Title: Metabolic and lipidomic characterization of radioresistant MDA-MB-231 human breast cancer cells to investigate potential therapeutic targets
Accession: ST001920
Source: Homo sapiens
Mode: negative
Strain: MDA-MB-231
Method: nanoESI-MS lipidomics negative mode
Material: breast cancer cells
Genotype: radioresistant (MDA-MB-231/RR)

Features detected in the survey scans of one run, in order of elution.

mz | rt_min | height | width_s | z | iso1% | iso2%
548.1 | 1.12 | 2.8e3 | 7 | - | - | -
608.8 | 1.13 | 6.7e3 | 14 | - | - | -
539.0 | 1.13 | 6.2e3 | 10 | - | - | -
887.8 | 1.13 | 6.0e3 | 2 | 1 | 57 | -
790.4 | 1.13 | 5.3e3 | 5 | 1 | 48 | -
819.5 | 1.13 | 5.2e3 | 6 | 1 | 62 | -
580.1 | 1.13 | 4.5e3 | 5 | - | - | -
834.4 | 1.13 | 4.4e3 | 6 | - | - | -
593.2 | 1.13 | 4.2e3 | 15 | - | - | -
598.1 | 1.13 | 3.6e3 | 9 | - | - | -
776.7 | 1.13 | 3.0e3 | 4 | - | - | -
693.6 | 1.13 | 2.9e3 | 5 | - | - | -
723.6 | 1.13 | 2.9e3 | 2 | - | - | -
615.2 | 1.13 | 4.5e3 | 2 | - | - | -
568.6 | 1.13 | 3.5e3 | 1 | - | - | -
721.6 | 1.13 | 3.4e3 | 7 | - | - | -
508.5 | 1.13 | 3.3e3 | 6 | - | - | -
1085.8 | 1.13 | 2.9e3 | 4 | - | - | -
1087.9 | 1.13 | 2.8e3 | 4 | - | - | -
608.8 | 1.13 | 5.5e3 | 1 | - | - | -
577.6 | 1.13 | 3.6e3 | 1 | - | - | -
833.4 | 1.13 | 3.2e3 | 7 | - | - | -
556.9 | 1.13 | 5.1e3 | 17 | - | - | -
835.5 | 1.13 | 4.7e3 | 5 | - | - | -
633.9 | 1.13 | 2.8e3 | 7 | - | - | -
557.0 | 1.13 | 4.7e3 | 14 | - | - | -
560.6 | 1.13 | 4.6e3 | 5 | - | - | -
632.3 | 1.13 | 4.2e3 | 17 | - | - | -
805.5 | 1.13 | 3.9e3 | 4 | - | - | -
775.6 | 1.13 | 3.9e3 | 6 | - | - | -
759.1 | 1.13 | 3.8e3 | 4 | - | - | -
889.5 | 1.13 | 3.3e3 | 2 | - | - | -
1030.4 | 1.13 | 2.8e3 | 5 | 1 | 91 | -
568.1 | 1.14 | 6.8e3 | 7 | - | - | -
818.6 | 1.14 | 5.2e3 | 3 | - | - | -
831.6 | 1.14 | 4.0e3 | 3 | - | - | -
864.6 | 1.14 | 3.6e3 | 4 | - | - | -
721.6 | 1.14 | 3.6e3 | 4 | - | - | -
1038.8 | 1.14 | 3.1e3 | 5 | - | - | -
792.4 | 1.14 | 2.8e3 | 7 | - | - | -
718.5 | 1.14 | 6.6e3 | 4 | - | - | -
587.5 | 1.14 | 6.5e3 | 3 | 1 | 43 | -
589.7 | 1.14 | 3.7e3 | 1 | - | - | -
1069.3 | 1.14 | 3.0e3 | 9 | - | - | -
812.4 | 1.14 | 2.8e3 | 14 | - | - | -
595.2 | 1.14 | 6.3e3 | 11 | - | - | -
592.3 | 1.14 | 5.9e3 | 1 | - | - | -
606.8 | 1.14 | 5.6e3 | 3 | - | - | -
509.1 | 1.14 | 4.9e3 | 14 | - | - | -
833.8 | 1.14 | 4.0e3 | 12 | - | - | -
552.3 | 1.14 | 3.4e3 | 3 | - | - | -
816.5 | 1.14 | 3.2e3 | 5 | - | - | -
510.3 | 1.14 | 3.1e3 | 1 | - | - | -
832.8 | 1.14 | 3.0e3 | 4 | - | - | -
804.9 | 1.14 | 2.8e3 | 4 | - | - | -
749.5 | 1.14 | 3.3e3 | 3 | - | - | -
552.5 | 1.14 | 2.8e3 | 2 | - | - | -
534.7 | 1.15 | 6.7e3 | 4 | - | - | -
886.6 | 1.15 | 5.7e3 | 4 | - | - | -
577.4 | 1.15 | 3.1e3 | 1 | - | - | -
591.2 | 1.15 | 3.1e3 | 3 | - | - | -
577.2 | 1.15 | 4.3e3 | 12 | - | - | -
551.3 | 1.15 | 3.2e3 | 5 | - | - | -
575.2 | 1.15 | 3.2e3 | 9 | - | - | -
592.2 | 1.15 | 6.3e3 | 9 | - | - | -
565.7 | 1.15 | 6.3e3 | 1 | - | - | -
538.6 | 1.15 | 3.7e3 | 2 | - | - | -
1012.7 | 1.15 | 3.4e3 | 3 | - | - | -
864.6 | 1.15 | 3.2e3 | 3 | 1 | 76 | -
1064.2 | 1.15 | 3.1e3 | 3 | - | - | -
552.8 | 1.15 | 3.0e3 | 3 | - | - | -
1058.3 | 1.15 | 2.9e3 | 12 | - | - | -
628.2 | 1.15 | 2.9e3 | 7 | - | - | -
758.0 | 1.15 | 4.7e3 | 11 | - | - | -
559.7 | 1.15 | 4.5e3 | 14 | - | - | -
888.6 | 1.15 | 4.3e3 | 4 | - | - | -
593.4 | 1.15 | 4.0e3 | 4 | - | - | -
809.6 | 1.15 | 4.0e3 | 11 | - | - | -
750.5 | 1.15 | 3.9e3 | 7 | - | - | -
548.9 | 1.15 | 3.3e3 | 5 | - | - | -
612.2 | 1.16 | 6.1e3 | 6 | - | - | -
614.1 | 1.16 | 4.7e3 | 6 | - | - | -
576.1 | 1.16 | 4.4e3 | 2 | - | - | -
549.8 | 1.16 | 4.3e3 | 3 | - | - | -
861.5 | 1.16 | 3.6e3 | 3 | - | - | -
1030.2 | 1.16 | 2.9e3 | 8 | - | - | -
560.0 | 1.16 | 4.4e3 | 8 | - | - | -
776.5 | 1.16 | 3.0e3 | 4 | - | - | -
757.7 | 1.16 | 4.1e3 | 3 | - | - | -
577.3 | 1.16 | 3.9e3 | 11 | - | - | -
539.7 | 1.16 | 3.5e3 | 2 | - | - | -
1060.3 | 1.16 | 3.1e3 | 6 | - | - | -
550.5 | 1.16 | 2.9e3 | 1 | - | - | -
634.1 | 1.16 | 2.7e3 | 6 | - | - | -
613.2 | 1.16 | 4.6e3 | 4 | - | - | -
773.6 | 1.16 | 3.4e3 | 5 | - | - | -
836.6 | 1.16 | 3.2e3 | 1 | 1 | 68 | -
767.5 | 1.16 | 2.9e3 | 7 | - | - | -
886.8 | 1.16 | 4.4e3 | 2 | - | - | -
640.1 | 1.16 | 3.8e3 | 9 | - | - | -
1067.7 | 1.16 | 3.7e3 | 7 | - | - | -
1058.5 | 1.16 | 3.0e3 | 1 | 1 | 62 | -
1086.9 | 1.16 | 2.9e3 | 2 | - | - | -
539.0 | 1.17 | 6.0e3 | 5 | - | - | -
578.4 | 1.17 | 4.9e3 | 2 | - | - | -
810.2 | 1.17 | 4.6e3 | 16 | - | - | -
597.4 | 1.17 | 4.4e3 | 7 | - | - | -
579.4 | 1.17 | 3.7e3 | 3 | - | - | -
1013.9 | 1.17 | 3.5e3 | 3 | - | - | -
607.2 | 1.17 | 4.8e3 | 1 | - | - | -
607.8 | 1.17 | 4.8e3 | 1 | - | - | -
806.1 | 1.17 | 3.8e3 | 8 | - | - | -
774.5 | 1.17 | 3.4e3 | 6 | - | - | -
720.5 | 1.17 | 3.1e3 | 10 | - | - | -
606.9 | 1.17 | 6.8e3 | 18 | - | - | -
818.0 | 1.17 | 4.1e3 | 2 | - | - | -
722.5 | 1.17 | 3.9e3 | 4 | - | - | -
791.5 | 1.17 | 3.4e3 | 2 | - | - | -
751.5 | 1.17 | 3.3e3 | 3 | - | - | -
614.9 | 1.17 | 3.1e3 | 3 | - | - | -
1084.6 | 1.17 | 2.8e3 | 2 | - | - | -
535.4 | 1.17 | 6.6e3 | 3 | - | - | -
511.1 | 1.17 | 5.2e3 | 9 | - | - | -
819.3 | 1.17 | 4.6e3 | 4 | - | - | -
588.4 | 1.17 | 3.8e3 | 5 | - | - | -
1067.9 | 1.17 | 3.7e3 | 3 | - | - | -
776.6 | 1.17 | 3.5e3 | 5 | 1 | 71 | -
558.8 | 1.17 | 6.5e3 | 7 | - | - | -
887.5 | 1.17 | 5.6e3 | 5 | - | - | -
551.5 | 1.17 | 3.8e3 | 3 | - | - | -
835.6 | 1.18 | 4.3e3 | 6 | - | - | -
551.9 | 1.18 | 3.7e3 | 3 | - | - | -
597.5 | 1.18 | 3.7e3 | 1 | - | - | -
832.5 | 1.18 | 3.5e3 | 7 | - | - | -
534.2 | 1.18 | 4.2e3 | 9 | - | - | -
590.4 | 1.18 | 3.5e3 | 2 | - | - | -
1064.3 | 1.18 | 3.4e3 | 3 | - | - | -
1038.3 | 1.18 | 2.8e3 | 6 | - | - | -
840.4 | 1.18 | 2.7e3 | 8 | - | - | -
834.5 | 1.18 | 4.3e3 | 9 | - | - | -
550.1 | 1.18 | 4.2e3 | 6 | - | - | -
775.6 | 1.18 | 3.9e3 | 7 | - | - | -
626.2 | 1.18 | 3.6e3 | 6 | 1 | 54 | -
587.6 | 1.18 | 3.5e3 | 2 | - | - | -
1062.3 | 1.18 | 3.4e3 | 8 | - | - | -
1040.7 | 1.18 | 3.3e3 | 2 | - | - | -
1014.4 | 1.18 | 3.3e3 | 12 | - | - | -
886.5 | 1.18 | 5.5e3 | 3 | - | - | -
613.6 | 1.18 | 3.7e3 | 2 | - | - | -
844.5 | 1.18 | 3.4e3 | 5 | 1 | 63 | -
540.1 | 1.18 | 3.4e3 | 7 | - | - | -
1109.5 | 1.18 | 2.8e3 | 1 | - | - | -
575.5 | 1.18 | 2.8e3 | 2 | - | - | -
719.6 | 1.19 | 4.8e3 | 6 | - | - | -
592.4 | 1.19 | 4.5e3 | 1 | - | - | -
576.0 | 1.19 | 5.7e3 | 12 | - | - | -
863.6 | 1.19 | 4.8e3 | 8 | - | - | -
863.9 | 1.19 | 3.7e3 | 1 | - | - | -
883.6 | 1.19 | 3.7e3 | 3 | - | - | -
816.2 | 1.19 | 3.4e3 | 3 | - | - | -
861.6 | 1.19 | 3.4e3 | 5 | - | - | -
751.5 | 1.19 | 3.3e3 | 3 | - | - | -
641.9 | 1.19 | 3.1e3 | 10 | - | - | -
510.1 | 1.19 | 3.0e3 | 11 | - | - | -
633.1 | 1.19 | 3.0e3 | 3 | - | - | -
1030.9 | 1.19 | 2.9e3 | 3 | 1 | 90 | -
1088.9 | 1.19 | 2.8e3 | 1 | - | - | -
1070.6 | 1.19 | 2.8e3 | 4 | - | - | -
1088.6 | 1.19 | 2.7e3 | 2 | - | - | -
549.2 | 1.19 | 3.3e3 | 9 | - | - | -
719.4 | 1.19 | 3.1e3 | 2 | - | - | -
569.1 | 1.19 | 2.9e3 | 7 | - | - | -
595.2 | 1.19 | 6.5e3 | 6 | - | - | -
758.3 | 1.19 | 4.7e3 | 6 | - | - | -
591.1 | 1.19 | 3.7e3 | 12 | - | - | -
579.5 | 1.19 | 3.1e3 | 3 | - | - | -
820.5 | 1.19 | 3.1e3 | 4 | - | - | -
793.4 | 1.19 | 3.0e3 | 7 | - | - | -
834.2 | 1.19 | 2.9e3 | 1 | - | - | -
610.7 | 1.19 | 6.7e3 | 2 | - | - | -
748.6 | 1.19 | 6.6e3 | 4 | - | - | -
785.1 | 1.19 | 6.5e3 | 2 | - | - | -
790.4 | 1.19 | 5.8e3 | 9 | - | - | -
604.9 | 1.19 | 3.7e3 | 8 | - | - | -
886.7 | 1.20 | 5.2e3 | 2 | - | - | -
784.3 | 1.20 | 4.7e3 | 15 | - | - | -
790.0 | 1.20 | 4.4e3 | 1 | - | - | -
606.2 | 1.20 | 4.0e3 | 2 | - | - | -
1065.0 | 1.20 | 3.1e3 | 9 | - | - | -
1087.6 | 1.20 | 3.0e3 | 2 | - | - | -
539.8 | 1.20 | 3.0e3 | 2 | - | - | -
510.1 | 1.20 | 2.8e3 | 2 | - | - | -
818.4 | 1.20 | 6.0e3 | 10 | - | - | -
835.4 | 1.20 | 5.3e3 | 3 | 1 | 66 | -
538.2 | 1.20 | 5.3e3 | 14 | - | - | -
766.6 | 1.20 | 3.6e3 | 7 | - | - | -
721.5 | 1.20 | 3.6e3 | 5 | - | - | -
745.5 | 1.20 | 3.1e3 | 9 | - | - | -
838.5 | 1.20 | 3.0e3 | 7 | 1 | 68 | -
1085.4 | 1.20 | 2.9e3 | 3 | - | - | -
810.4 | 1.20 | 4.1e3 | 9 | 1 | 61 | -
761.0 | 1.20 | 6.5e3 | 8 | - | - | -
613.1 | 1.20 | 4.8e3 | 9 | - | - | -
744.6 | 1.20 | 3.7e3 | 6 | - | - | -
631.2 | 1.20 | 3.4e3 | 4 | - | - | -
864.5 | 1.20 | 3.0e3 | 7 | - | - | -
1090.4 | 1.20 | 2.8e3 | 7 | 1 | 65 | -
565.7 | 1.20 | 6.5e3 | 4 | - | - | -
746.4 | 1.20 | 3.4e3 | 5 | - | - | -
818.4 | 1.21 | 6.6e3 | 5 | - | - | -
718.7 | 1.21 | 6.5e3 | 3 | - | - | -
536.2 | 1.21 | 5.1e3 | 1 | - | - | -
615.3 | 1.21 | 4.6e3 | 12 | - | - | -
1088.2 | 1.21 | 3.0e3 | 6 | - | - | -
792.5 | 1.21 | 2.9e3 | 7 | - | - | -
572.3 | 1.21 | 2.8e3 | 1 | - | - | -
553.2 | 1.21 | 2.8e3 | 4 | - | - | -
640.1 | 1.21 | 3.2e3 | 8 | - | - | -
1067.5 | 1.21 | 2.8e3 | 1 | - | - | -
616.7 | 1.21 | 3.1e3 | 4 | - | - | -
626.1 | 1.21 | 2.9e3 | 9 | - | - | -
577.8 | 1.21 | 5.7e3 | 3 | - | - | -
632.9 | 1.21 | 3.7e3 | 8 | - | - | -
642.1 | 1.21 | 3.3e3 | 12 | - | - | -
865.4 | 1.21 | 2.7e3 | 4 | - | - | -
583.2 | 1.22 | 6.5e3 | 6 | - | - | -
558.6 | 1.22 | 5.6e3 | 6 | - | - | -
775.6 | 1.22 | 3.8e3 | 3 | - | - | -
593.5 | 1.22 | 3.6e3 | 2 | - | - | -
1065.8 | 1.22 | 3.5e3 | 8 | - | - | -
776.6 | 1.22 | 3.4e3 | 6 | - | - | -
1088.5 | 1.22 | 3.0e3 | 4 | - | - | -
886.5 | 1.22 | 6.3e3 | 5 | - | - | -
783.6 | 1.22 | 4.2e3 | 7 | - | - | -
763.0 | 1.22 | 3.2e3 | 2 | - | - | -
1042.6 | 1.22 | 3.1e3 | 11 | - | - | -
884.5 | 1.22 | 3.0e3 | 1 | - | - | -
592.1 | 1.22 | 5.6e3 | 4 | - | - | -
810.7 | 1.22 | 3.8e3 | 2 | 1 | 67 | -
833.5 | 1.22 | 3.5e3 | 7 | - | - | -
1062.7 | 1.22 | 3.2e3 | 18 | - | - | -
1116.4 | 1.22 | 3.1e3 | 2 | - | - | -
624.2 | 1.22 | 2.8e3 | 7 | - | - | -
539.1 | 1.22 | 5.7e3 | 6 | - | - | -
579.8 | 1.22 | 3.3e3 | 2 | - | - | -
596.5 | 1.22 | 5.3e3 | 2 | - | - | -
863.7 | 1.22 | 4.8e3 | 4 | - | - | -
1066.5 | 1.22 | 4.7e3 | 17 | - | - | -
552.1 | 1.22 | 4.6e3 | 6 | - | - | -
784.0 | 1.22 | 4.0e3 | 12 | - | - | -
1045.8 | 1.22 | 3.5e3 | 1 | - | - | -
806.5 | 1.23 | 4.7e3 | 1 | - | - | -
812.7 | 1.23 | 3.8e3 | 2 | - | - | -
630.5 | 1.23 | 3.6e3 | 17 | - | - | -
633.0 | 1.23 | 3.4e3 | 5 | - | - | -
641.2 | 1.23 | 3.0e3 | 14 | - | - | -
766.6 | 1.23 | 4.1e3 | 4 | - | - | -
1065.2 | 1.23 | 3.5e3 | 9 | - | - | -
1088.9 | 1.23 | 3.1e3 | 1 | - | - | -
791.4 | 1.23 | 2.9e3 | 6 | - | - | -
605.0 | 1.23 | 2.9e3 | 6 | - | - | -
718.5 | 1.23 | 6.6e3 | 5 | - | - | -
748.6 | 1.23 | 6.2e3 | 3 | - | - | -
580.2 | 1.23 | 5.4e3 | 6 | - | - | -
615.2 | 1.23 | 4.1e3 | 7 | - | - | -
552.0 | 1.23 | 3.9e3 | 4 | - | - | -
511.3 | 1.23 | 3.6e3 | 1 | - | - | -
722.5 | 1.23 | 3.5e3 | 4 | - | - | -
844.5 | 1.23 | 3.4e3 | 3 | - | - | -
575.2 | 1.23 | 3.2e3 | 2 | - | - | -
1037.2 | 1.23 | 3.1e3 | 2 | - | - | -
1040.4 | 1.23 | 3.8e3 | 4 | - | - | -
831.9 | 1.23 | 3.4e3 | 17 | - | - | -
1060.7 | 1.23 | 2.9e3 | 10 | - | - | -
806.5 | 1.23 | 4.0e3 | 1 | - | - | -
774.5 | 1.23 | 4.0e3 | 9 | - | - | -
762.6 | 1.23 | 3.8e3 | 6 | - | - | -
632.1 | 1.23 | 3.8e3 | 8 | - | - | -
1012.6 | 1.23 | 3.5e3 | 4 | - | - | -
1063.3 | 1.23 | 3.2e3 | 8 | - | - | -
759.4 | 1.24 | 5.4e3 | 6 | - | - | -
559.1 | 1.24 | 5.2e3 | 1 | - | - | -
758.2 | 1.24 | 4.8e3 | 11 | - | - | -
600.0 | 1.24 | 4.3e3 | 8 | - | - | -
784.1 | 1.24 | 4.2e3 | 12 | - | - | -
888.7 | 1.24 | 4.1e3 | 1 | - | - | -
1068.0 | 1.24 | 4.1e3 | 21 | - | - | -
639.5 | 1.24 | 3.1e3 | 9 | - | - | -
745.6 | 1.24 | 3.0e3 | 4 | - | - | -
557.7 | 1.24 | 2.9e3 | 1 | - | - | -
580.2 | 1.24 | 5.2e3 | 8 | - | - | -
749.6 | 1.24 | 4.1e3 | 8 | - | - | -
579.2 | 1.24 | 4.0e3 | 2 | - | - | -
816.4 | 1.24 | 3.7e3 | 6 | 1 | 61 | -
618.1 | 1.24 | 3.2e3 | 5 | - | - | -
767.5 | 1.24 | 2.9e3 | 8 | - | - | -
551.4 | 1.24 | 2.9e3 | 3 | - | - | -
840.4 | 1.24 | 2.8e3 | 3 | - | - | -
511.1 | 1.24 | 5.1e3 | 7 | 1 | 49 | -
550.0 | 1.24 | 4.9e3 | 7 | - | - | -
613.6 | 1.24 | 4.3e3 | 5 | - | - | -
576.2 | 1.24 | 4.1e3 | 3 | - | - | -
775.6 | 1.24 | 3.9e3 | 5 | - | - | -
1087.0 | 1.24 | 3.4e3 | 10 | - | - | -
1038.4 | 1.24 | 2.9e3 | 7 | 1 | 92 | -
612.3 | 1.24 | 6.3e3 | 5 | - | - | -
1064.2 | 1.24 | 3.0e3 | 7 | - | - | -
636.0 | 1.24 | 3.0e3 | 3 | - | - | -
594.7 | 1.25 | 5.4e3 | 2 | - | - | -
750.6 | 1.25 | 4.9e3 | 7 | - | - | -
1066.4 | 1.25 | 3.5e3 | 8 | - | - | -
591.2 | 1.25 | 3.5e3 | 8 | - | - | -
556.5 | 1.25 | 3.4e3 | 1 | - | - | -
633.8 | 1.25 | 3.2e3 | 5 | - | - | -
820.2 | 1.25 | 2.9e3 | 4 | - | - | -
539.3 | 1.25 | 5.5e3 | 3 | - | - | -
805.4 | 1.25 | 3.8e3 | 8 | - | - | -
551.0 | 1.25 | 3.8e3 | 13 | - | - | -
1029.4 | 1.25 | 3.6e3 | 2 | 1 | 80 | -
888.6 | 1.25 | 3.5e3 | 6 | - | - | -
836.7 | 1.25 | 3.4e3 | 1 | - | - | -
612.5 | 1.25 | 5.7e3 | 4 | - | - | -
1063.3 | 1.25 | 2.9e3 | 8 | - | - | -
883.8 | 1.25 | 2.9e3 | 1 | - | - | -
838.5 | 1.25 | 2.7e3 | 3 | - | - | -
567.1 | 1.25 | 6.0e3 | 7 | - | - | -
761.2 | 1.25 | 6.0e3 | 9 | - | - | -
790.4 | 1.25 | 5.8e3 | 7 | 1 | 51 | -
718.5 | 1.25 | 5.6e3 | 6 | - | - | -
819.5 | 1.25 | 5.3e3 | 3 | 1 | 59 | -
509.1 | 1.25 | 4.7e3 | 7 | - | - | -
591.7 | 1.25 | 4.2e3 | 3 | - | - | -
785.1 | 1.25 | 3.9e3 | 1 | - | - | -
746.6 | 1.25 | 3.6e3 | 7 | - | - | -
540.1 | 1.25 | 3.6e3 | 7 | - | - | -
606.2 | 1.25 | 3.1e3 | 2 | - | - | -
716.6 | 1.25 | 3.1e3 | 5 | - | - | -
1065.7 | 1.25 | 3.1e3 | 5 | - | - | -
767.7 | 1.25 | 2.9e3 | 4 | - | - | -
587.2 | 1.25 | 6.6e3 | 2 | - | - | -
632.0 | 1.25 | 4.5e3 | 7 | - | - | -
722.5 | 1.25 | 3.4e3 | 4 | - | - | -
831.6 | 1.25 | 3.1e3 | 15 | - | - | -
586.6 | 1.26 | 6.9e3 | 1 | - | - | -
807.5 | 1.26 | 6.3e3 | 1 | - | - | -
550.0 | 1.26 | 5.0e3 | 7 | 1 | 57 | -
592.4 | 1.26 | 4.8e3 | 1 | - | - | -
600.2 | 1.26 | 4.1e3 | 4 | - | - | -
623.0 | 1.26 | 3.0e3 | 6 | - | - | -
589.4 | 1.26 | 3.0e3 | 6 | - | - | -
575.7 | 1.26 | 2.9e3 | 2 | - | - | -
1044.5 | 1.26 | 2.8e3 | 8 | - | - | -
718.7 | 1.26 | 6.6e3 | 1 | 1 | 42 | -
887.6 | 1.26 | 5.9e3 | 8 | - | - | -
590.1 | 1.26 | 5.4e3 | 4 | - | - | -
762.3 | 1.26 | 4.1e3 | 10 | - | - | -
766.5 | 1.26 | 3.7e3 | 3 | - | - | -
721.6 | 1.26 | 3.7e3 | 5 | - | - | -
749.7 | 1.26 | 3.5e3 | 2 | - | - | -
757.6 | 1.26 | 3.1e3 | 2 | - | - | -
601.2 | 1.26 | 2.9e3 | 5 | - | - | -
567.2 | 1.26 | 6.1e3 | 8 | - | - | -
1044.8 | 1.26 | 3.3e3 | 1 | - | - | -
624.2 | 1.26 | 3.1e3 | 1 | - | - | -
1012.5 | 1.26 | 3.1e3 | 7 | - | - | -
553.1 | 1.26 | 2.8e3 | 3 | - | - | -
758.0 | 1.26 | 5.2e3 | 9 | - | - | -
576.3 | 1.26 | 5.0e3 | 4 | - | - | -
582.0 | 1.26 | 4.5e3 | 1 | - | - | -
579.0 | 1.26 | 4.1e3 | 7 | - | - | -
556.1 | 1.26 | 3.0e3 | 7 | - | - | -
716.3 | 1.26 | 2.9e3 | 3 | - | - | -
609.4 | 1.26 | 5.6e3 | 2 | - | - | -
1063.4 | 1.26 | 4.7e3 | 4 | - | - | -
588.2 | 1.26 | 4.5e3 | 1 | - | - | -
557.4 | 1.26 | 3.7e3 | 3 | - | - | -
540.3 | 1.26 | 3.5e3 | 3 | - | - | -
818.8 | 1.26 | 3.4e3 | 1 | - | - | -
693.6 | 1.26 | 2.9e3 | 6 | - | - | -
601.0 | 1.26 | 2.8e3 | 10 | - | - | -
1069.9 | 1.26 | 2.8e3 | 5 | - | - | -
612.0 | 1.27 | 6.6e3 | 1 | - | - | -
606.2 | 1.27 | 5.1e3 | 12 | - | - | -
835.1 | 1.27 | 3.9e3 | 2 | - | - | -
1068.4 | 1.27 | 3.8e3 | 9 | - | - | -
888.6 | 1.27 | 3.3e3 | 3 | 1 | 80 | -
552.5 | 1.27 | 3.2e3 | 1 | - | - | -
1070.1 | 1.27 | 3.1e3 | 4 | - | - | -
832.6 | 1.27 | 2.7e3 | 9 | - | - | -
585.5 | 1.27 | 6.8e3 | 2 | - | - | -
886.6 | 1.27 | 6.5e3 | 6 | - | - | -
617.3 | 1.27 | 4.4e3 | 3 | - | - | -
810.7 | 1.27 | 3.5e3 | 1 | - | - | -
628.1 | 1.27 | 3.2e3 | 6 | - | - | -
1067.9 | 1.27 | 3.1e3 | 2 | - | - | -
641.2 | 1.27 | 2.7e3 | 1 | - | - | -
748.6 | 1.27 | 6.6e3 | 4 | - | - | -
607.2 | 1.27 | 5.7e3 | 7 | - | - | -
598.3 | 1.27 | 4.7e3 | 9 | - | - | -
578.5 | 1.27 | 4.6e3 | 1 | - | - | -
